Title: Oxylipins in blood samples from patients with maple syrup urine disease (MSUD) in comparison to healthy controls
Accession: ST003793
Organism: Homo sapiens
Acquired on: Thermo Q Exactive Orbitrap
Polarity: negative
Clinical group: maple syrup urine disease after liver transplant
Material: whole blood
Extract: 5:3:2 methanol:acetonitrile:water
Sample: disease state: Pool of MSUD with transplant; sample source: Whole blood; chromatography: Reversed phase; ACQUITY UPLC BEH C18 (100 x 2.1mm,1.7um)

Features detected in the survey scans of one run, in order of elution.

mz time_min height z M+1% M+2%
283.117 2.88 6.5e4 - - -
592.254 2.89 1.5e5 - - -
343.130 2.89 8.9e4 - - -
145.035 2.89 7.4e4 - - -
510.253 2.89 5.0e5 1 29 -
435.216 2.89 1.0e5 - - -
160.975 2.91 1.9e5 - - -
249.113 2.91 1.2e5 - - -
265.144 2.91 9.0e4 - - -
287.952 2.91 8.9e4 - - -
467.265 2.91 6.2e4 - - -
149.044 2.91 5.6e4 - - -
301.202 2.91 6.1e4 - - -
640.334 2.91 5.9e4 - - -
239.090 2.92 3.0e5 1 13 -
550.247 2.92 2.1e5 - - -
670.302 2.92 1.0e5 - - -
281.620 2.92 9.0e4 - - -
195.099 2.92 6.9e4 - - -
307.078 2.92 6.0e4 - - -
378.918 2.92 5.6e4 - - -
301.061 2.92 1.2e5 - - -
215.051 2.92 8.1e4 - - -
285.083 2.92 5.8e4 - - -
125.096 2.93 1.2e5 - - -
139.112 2.93 6.9e4 - - -
281.124 2.94 3.8e5 - - -
289.070 2.94 9.7e4 - - -
551.250 2.94 5.7e4 - - -
618.307 2.94 3.4e5 1 36 -
496.275 2.94 8.8e4 - - -
437.162 2.95 3.7e5 1 25 -
371.244 2.95 1.7e5 1 30 -
574.279 2.95 1.5e5 - - -
393.229 2.95 3.4e5 - - -
684.318 2.95 8.5e4 - - -
427.133 2.95 7.4e4 - - -
498.228 2.95 6.2e4 - - -
499.132 2.95 5.5e4 - - -
565.302 2.96 1.3e5 1 40 -
273.128 2.97 2.2e5 - - -
640.291 2.97 7.4e4 - - -
495.260 2.97 5.8e4 - - -
399.221 2.97 3.4e5 1 23 -
241.105 2.98 8.7e4 - - -
283.109 2.98 1.6e5 - - -
310.089 2.99 3.5e5 1 20 -
467.265 2.99 8.6e4 - - -
799.358 2.99 5.6e4 - - -
160.975 3.00 2.1e5 - - -
175.959 3.00 2.0e5 - - -
205.134 3.00 6.2e4 - - -
399.186 3.00 5.5e4 - - -
179.071 3.00 7.9e4 - - -
583.313 3.00 7.2e4 - - -
366.201 3.00 5.9e4 - - -
567.318 3.01 3.7e5 1 33 -
213.149 3.01 2.7e5 1 15 -
622.321 3.01 6.4e4 - - -
404.213 3.01 5.9e4 - - -
556.234 3.02 1.1e5 - - -
538.223 3.02 9.1e4 - - -
524.244 3.02 8.8e4 - - -
355.249 3.02 6.2e4 - - -
492.178 3.02 5.7e4 - - -
185.118 3.02 5.1e5 1 11 -
395.207 3.02 1.4e5 - - -
578.311 3.02 6.9e4 - - -
425.219 3.02 5.6e4 - - -
343.130 3.03 1.0e5 - - -
613.360 3.03 4.5e5 1 32 -
550.246 3.03 3.9e5 1 28 -
253.106 3.03 7.1e4 - - -
264.625 3.03 5.9e4 - - -
656.287 3.04 2.0e5 1 38 -
165.091 3.04 9.0e4 - - -
681.153 3.04 8.3e4 - - -
530.254 3.04 8.1e4 - - -
486.228 3.04 7.2e4 - - -
249.117 3.04 7.1e4 - - -
610.360 3.04 5.6e4 - - -
397.221 3.05 2.8e5 1 25 -
290.198 3.05 9.2e4 - - -
476.183 3.05 8.1e4 - - -
365.210 3.05 7.5e4 - - -
299.187 3.05 6.1e4 - - -
519.222 3.05 7.1e4 - - -
353.234 3.06 3.7e5 - - -
349.202 3.06 3.7e5 1 23 -
365.197 3.06 2.7e5 - - -
476.244 3.06 1.8e5 1 26 -
211.133 3.06 8.9e4 - - -
539.250 3.07 2.1e5 1 27 -
160.975 3.07 1.7e5 - - -
708.292 3.07 1.4e5 - - -
502.223 3.07 1.3e5 - - -
474.228 3.07 1.3e5 - - -
251.129 3.07 1.1e5 - - -
714.309 3.07 1.1e5 - - -
722.311 3.07 1.0e5 - - -
